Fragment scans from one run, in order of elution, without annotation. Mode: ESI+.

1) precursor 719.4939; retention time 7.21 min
m/z: 157.095 716.813 717.148 717.485 719.494
Intensity: 0.01 0.01 0.01 0.01 1.00

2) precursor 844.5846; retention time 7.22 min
m/z: 117.060 175.106 186.101 186.972 214.949 233.158 240.957 541.124 587.548 685.433 686.441 719.493 719.992 720.504 784.849 785.191 785.539 807.550 814.551 815.571 819.212 825.553 825.822 826.061 826.340 840.600 840.829 842.244 842.568 844.585
Intensity: 0.01 0.01 0.01 0.01 0.01 0.01 0.01 0.01 0.01 0.01 0.01 0.01 0.02 0.01 0.01 0.02 0.01 0.01 0.02 0.01 0.01 0.01 0.01 0.01 0.01 0.01 0.01 0.01 0.01 1.00

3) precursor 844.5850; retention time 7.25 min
m/z: 117.060 186.970 214.950 254.966 352.814 389.254 587.556 685.440 719.495 719.988 720.507 736.159 736.492 750.027 784.182 784.862 785.181 785.521 785.854 800.203 808.054 814.553 815.562 818.891 819.545 820.206 825.577 825.812 826.067 826.319 840.835 841.090 841.565 842.563 844.585
Intensity: 0.02 0.01 0.01 0.01 0.01 0.01 0.01 0.01 0.01 0.01 0.01 0.01 0.01 0.01 0.01 0.01 0.01 0.02 0.01 0.01 0.01 0.01 0.01 0.01 0.01 0.01 0.01 0.02 0.01 0.01 0.02 0.01 0.01 0.01 1.00

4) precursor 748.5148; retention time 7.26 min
m/z: 88.076 106.933 157.095 186.974 214.948 215.143 228.965 240.949 252.853 254.966 266.880 519.256 587.546 685.441 687.433 691.486 719.493 720.000 720.493 722.159 745.434 746.397 748.515
Intensity: 0.01 0.01 0.02 0.01 0.02 0.01 0.02 0.01 0.01 0.01 0.01 0.02 0.01 0.03 0.01 0.01 0.09 0.06 0.03 0.01 0.01 0.01 1.00

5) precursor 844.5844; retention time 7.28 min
m/z: 175.107 200.932 214.946 254.965 293.152 378.961 389.248 505.332 587.552 621.420 675.424 685.443 749.027 749.511 770.528 784.855 785.189 785.524 785.863 795.553 815.058 818.881 819.216 819.540 825.576 825.825 826.076 826.824 840.583 840.829 841.572 841.914 844.583
Intensity: 0.01 0.01 0.01 0.01 0.01 0.01 0.01 0.01 0.01 0.01 0.01 0.02 0.01 0.01 0.01 0.02 0.01 0.01 0.01 0.01 0.01 0.02 0.01 0.01 0.01 0.01 0.01 0.01 0.01 0.01 0.01 0.01 1.00

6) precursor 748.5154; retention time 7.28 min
m/z: 88.077 99.045 157.097 172.955 186.970 214.949 228.964 240.947 254.966 519.264 587.554 685.436 685.587 687.788 719.494 719.990 720.503 727.496 728.003 745.463 745.609 746.819 748.515
Intensity: 0.01 0.01 0.01 0.01 0.01 0.01 0.01 0.01 0.01 0.01 0.01 0.02 0.01 0.01 0.03 0.01 0.01 0.01 0.01 0.01 0.01 0.01 1.00

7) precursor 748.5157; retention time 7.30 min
m/z: 88.076 157.096 172.954 519.258 685.439 719.501 746.495 748.515
Intensity: 0.01 0.02 0.01 0.01 0.03 0.01 0.01 1.00

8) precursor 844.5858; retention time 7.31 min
m/z: 104.960 117.061 157.093 172.955 175.108 184.865 214.945 240.946 588.564 685.443 686.454 737.494 748.520 749.012 749.519 770.519 772.026 784.855 785.194 785.527 790.198 790.536 807.555 815.569 819.217 819.563 825.586 825.821 826.307 840.570 840.829 841.070 842.398 844.585
Intensity: 0.02 0.01 0.01 0.01 0.02 0.01 0.01 0.01 0.01 0.02 0.01 0.01 0.03 0.02 0.03 0.01 0.01 0.02 0.03 0.01 0.01 0.01 0.01 0.01 0.03 0.01 0.01 0.02 0.01 0.02 0.02 0.01 0.01 1.00

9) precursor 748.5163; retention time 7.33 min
m/z: 88.077 157.096 228.965 254.968 519.261 685.450 719.494 727.495 746.172 748.516
Intensity: 0.01 0.01 0.01 0.01 0.01 0.02 0.01 0.01 0.01 1.00

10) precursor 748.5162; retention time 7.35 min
m/z: 88.077 157.096 186.974 519.258 685.438 746.486 748.515
Intensity: 0.01 0.01 0.01 0.01 0.01 0.01 1.00

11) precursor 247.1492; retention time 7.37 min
m/z: 83.024 107.028 124.056 125.058 148.059 149.066 165.089 184.865
Intensity: 0.06 0.10 1.00 0.08 0.25 0.03 0.12 0.09

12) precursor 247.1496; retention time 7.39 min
m/z: 70.025 107.028 124.057 125.058 148.060 165.089 184.866
Intensity: 0.03 0.10 1.00 0.07 0.22 0.07 0.04

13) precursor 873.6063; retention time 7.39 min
m/z: 157.077 172.955 175.110 176.988 186.972 214.948 228.966 240.949 268.981 563.370 748.508 749.519 778.030 779.550 795.553 818.883 819.212 819.570 826.331 836.563 837.063 837.581 843.569 844.575 853.241 853.578 873.605
Intensity: 0.01 0.01 0.01 0.01 0.01 0.01 0.01 0.01 0.01 0.01 0.01 0.01 0.01 0.01 0.01 0.01 0.01 0.01 0.01 0.01 0.01 0.01 0.01 0.01 0.02 0.01 1.00

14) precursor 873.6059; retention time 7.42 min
m/z: 117.059 175.108 186.102 215.124 228.965 240.953 254.962 655.238 737.504 777.534 778.553 793.543 825.557 826.077 826.324 837.065 837.559 844.587 853.579 853.906 871.582 873.606
Intensity: 0.01 0.01 0.01 0.01 0.02 0.01 0.01 0.01 0.01 0.01 0.01 0.01 0.01 0.01 0.01 0.01 0.01 0.01 0.01 0.01 0.01 1.00

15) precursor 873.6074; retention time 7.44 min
m/z: 106.924 172.958 175.109 233.157 240.948 254.966 268.985 345.958 587.557 680.463 777.545 778.033 778.550 779.032 790.202 806.551 823.887 826.304 852.894 853.576 869.901 871.481 873.606
Intensity: 0.01 0.01 0.01 0.01 0.02 0.01 0.01 0.01 0.01 0.01 0.02 0.02 0.01 0.01 0.01 0.01 0.01 0.01 0.01 0.01 0.01 0.01 1.00

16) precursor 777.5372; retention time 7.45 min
m/z: 157.096 214.949 228.964 244.936 254.963 273.191 284.804 519.253 748.514 749.021 749.521 755.518 755.836 756.190 756.516 774.855 775.192 775.463 775.516 775.611 775.846 777.536
Intensity: 0.01 0.01 0.01 0.01 0.01 0.01 0.01 0.01 0.02 0.01 0.01 0.01 0.01 0.01 0.01 0.02 0.02 0.01 0.01 0.01 0.02 1.00

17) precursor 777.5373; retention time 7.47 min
m/z: 104.960 116.111 157.096 158.938 186.971 214.952 228.972 254.967 755.527 755.843 756.176 774.858 775.189 775.520 775.860 777.537
Intensity: 0.01 0.01 0.02 0.01 0.01 0.01 0.01 0.01 0.01 0.01 0.01 0.02 0.01 0.02 0.01 1.00

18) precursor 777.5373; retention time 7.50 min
m/z: 116.111 157.097 172.955 214.947 215.146 755.501 755.848 774.629 774.854 775.181 775.535 775.857 777.537
Intensity: 0.01 0.01 0.01 0.01 0.01 0.01 0.01 0.01 0.03 0.01 0.02 0.01 1.00

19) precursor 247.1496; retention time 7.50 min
m/z: 80.910 83.026 86.060 104.959 107.027 124.057 125.061 148.059 149.064 165.090
Intensity: 0.03 0.07 0.04 0.04 0.11 1.00 0.13 0.28 0.04 0.12

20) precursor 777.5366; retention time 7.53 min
m/z: 157.095 172.956 186.972 228.961 254.966 429.278 587.554 733.722 755.849 774.855 775.191 775.517 775.852 777.537
Intensity: 0.01 0.01 0.01 0.01 0.01 0.01 0.01 0.01 0.01 0.03 0.03 0.02 0.01 1.00

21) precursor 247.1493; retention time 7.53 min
m/z: 83.026 107.029 124.057 125.060 148.060 165.088 166.982
Intensity: 0.04 0.12 1.00 0.06 0.31 0.09 0.03

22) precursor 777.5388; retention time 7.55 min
m/z: 104.959 116.114 157.096 172.956 176.041 186.975 206.118 228.966 240.946 254.968 519.274 756.182 774.851 775.194 775.391 775.522 775.855 777.538
Intensity: 0.01 0.02 0.02 0.01 0.01 0.01 0.01 0.01 0.01 0.02 0.01 0.01 0.03 0.06 0.01 0.03 0.02 1.00

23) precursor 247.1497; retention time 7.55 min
m/z: 107.028 124.057 125.061 148.060 149.063 165.089
Intensity: 0.07 1.00 0.04 0.22 0.04 0.11

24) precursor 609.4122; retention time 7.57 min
m/z: 90.945 104.959 172.955 184.861 200.933 214.947 226.933 228.969 233.097 240.948 247.151 254.966 266.879 268.985 281.283 299.292 310.299 323.136 343.208 535.374 565.567 576.257 607.334 607.443 607.522 609.412
Intensity: 0.01 0.05 0.04 0.01 0.01 0.02 0.02 0.02 0.01 0.04 0.01 0.04 0.02 0.01 0.01 0.02 0.02 0.01 0.01 0.01 0.02 0.01 0.02 0.03 0.02 1.00

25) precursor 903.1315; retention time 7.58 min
m/z: 172.956 175.111 240.949 254.966 268.986 352.992 679.459 774.851 777.537 808.833 823.896 843.243 866.093 901.627 903.131
Intensity: 0.02 0.01 0.04 0.02 0.03 0.01 0.02 0.01 0.01 0.01 0.01 0.02 0.01 0.09 1.00

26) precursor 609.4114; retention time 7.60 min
m/z: 104.959 146.974 172.956 175.013 176.042 184.865 186.970 200.935 214.948 226.928 228.964 240.952 244.942 254.964 282.269 299.297 310.302 323.145 565.563 606.356 606.540 607.374 607.489 609.410
Intensity: 0.05 0.01 0.04 0.02 0.02 0.02 0.03 0.02 0.03 0.01 0.03 0.03 0.02 0.02 0.02 0.02 0.01 0.02 0.02 0.02 0.02 0.02 0.01 1.00

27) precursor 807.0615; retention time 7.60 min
m/z: 104.960 132.957 157.095 158.939 186.975 214.948 215.144 240.949 268.981 473.976 519.255 685.445 750.839 751.497 777.555 778.033 804.564 804.869 805.425 805.557 807.060
Intensity: 0.01 0.01 0.01 0.01 0.01 0.02 0.02 0.04 0.01 0.01 0.02 0.01 0.01 0.01 0.03 0.01 0.01 0.01 0.01 0.02 1.00

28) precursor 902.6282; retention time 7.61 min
m/z: 104.958 172.956 186.972 215.127 240.949 268.983 364.949 410.951 447.279 505.334 806.566 807.064 808.062 822.573 823.563 825.821 843.232 843.560 866.589 902.628
Intensity: 0.02 0.04 0.02 0.02 0.05 0.02 0.01 0.01 0.02 0.01 0.01 0.02 0.02 0.01 0.02 0.01 0.04 0.01 0.01 1.00

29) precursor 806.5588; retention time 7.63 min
m/z: 99.048 104.960 157.099 184.867 214.944 215.141 230.913 240.950 323.146 519.259 520.257 587.552 685.437 803.662 804.537 806.559
Intensity: 0.01 0.01 0.01 0.01 0.01 0.01 0.01 0.01 0.01 0.01 0.01 0.01 0.01 0.01 0.01 1.00

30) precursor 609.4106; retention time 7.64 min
m/z: 90.940 140.040 172.956 174.931 175.010 176.991 186.972 200.931 214.949 228.965 240.948 252.863 254.963 268.984 281.281 282.265 299.293 323.143 327.331 357.150 505.324 527.018 607.382 607.477 609.414
Intensity: 0.04 0.02 0.05 0.02 0.03 0.03 0.06 0.04 0.03 0.03 0.06 0.02 0.05 0.02 0.02 0.02 0.02 0.02 0.02 0.02 0.02 0.03 0.04 0.02 1.00

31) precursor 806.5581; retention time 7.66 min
m/z: 104.958 157.097 172.954 177.094 200.930 228.965 240.951 254.964 268.980 519.256 775.194 775.539 780.185 804.873 806.558
Intensity: 0.01 0.02 0.01 0.01 0.01 0.01 0.02 0.02 0.01 0.02 0.01 0.01 0.01 0.01 1.00

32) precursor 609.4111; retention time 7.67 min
m/z: 90.941 104.958 158.936 172.955 184.864 186.971 214.947 226.932 228.967 240.949 254.964 268.989 310.295 326.991 391.148 605.892 606.534 607.315 609.411
Intensity: 0.04 0.05 0.08 0.18 0.03 0.12 0.04 0.03 0.05 0.11 0.05 0.04 0.05 0.04 0.03 0.03 0.04 0.04 1.00

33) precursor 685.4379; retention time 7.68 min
m/z: 104.958 186.972 240.949 519.260 647.364 648.367 685.438
Intensity: 0.01 0.01 0.01 0.01 0.02 0.01 1.00

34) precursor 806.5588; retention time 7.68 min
m/z: 104.959 132.960 157.097 177.093 214.947 226.928 230.920 240.952 254.965 519.256 647.367 803.483 803.547 806.559
Intensity: 0.01 0.01 0.02 0.01 0.01 0.01 0.01 0.02 0.02 0.02 0.01 0.01 0.01 1.00

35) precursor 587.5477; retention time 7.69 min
m/z: 64.936 104.959 158.939 169.110 172.957 184.866 186.971 228.968 254.968 270.948 284.800 519.258 520.261 521.267 584.457 585.441 585.529 587.548
Intensity: 0.01 0.02 0.01 0.01 0.02 0.02 0.04 0.01 0.02 0.01 0.01 0.29 0.10 0.02 0.01 0.01 0.02 1.00

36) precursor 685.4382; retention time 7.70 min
m/z: 172.958 254.968 519.258 628.765 629.087 647.362 648.367 685.438
Intensity: 0.01 0.01 0.01 0.01 0.01 0.04 0.01 1.00

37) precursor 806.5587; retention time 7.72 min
m/z: 104.960 157.094 186.973 214.949 240.949 254.968 519.261 647.366 750.836 806.560
Intensity: 0.01 0.02 0.01 0.02 0.03 0.03 0.03 0.03 0.01 1.00

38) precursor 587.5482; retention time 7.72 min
m/z: 90.941 104.959 158.939 172.954 176.042 184.867 186.971 200.930 214.948 254.963 266.876 519.257 520.263 521.262 522.268 585.471 585.531 587.548
Intensity: 0.01 0.06 0.02 0.03 0.02 0.02 0.03 0.01 0.02 0.02 0.02 0.32 0.13 0.03 0.01 0.01 0.02 1.00

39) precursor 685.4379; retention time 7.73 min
m/z: 104.959 186.975 214.951 519.262 629.430 647.367 648.369 685.437
Intensity: 0.01 0.01 0.01 0.01 0.01 0.06 0.02 1.00

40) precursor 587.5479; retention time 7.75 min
m/z: 90.942 104.959 172.954 184.867 186.972 214.947 222.956 519.256 520.261 521.261 585.451 585.539 585.823 587.548
Intensity: 0.01 0.05 0.03 0.03 0.03 0.01 0.01 0.33 0.11 0.03 0.02 0.02 0.01 1.00

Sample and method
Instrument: impact HD
Run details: material: bacterial culture extract; medium: BHI; run type: medium control; time: 48 h
Data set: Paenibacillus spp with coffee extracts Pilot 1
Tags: Paenibacillus, Coffee
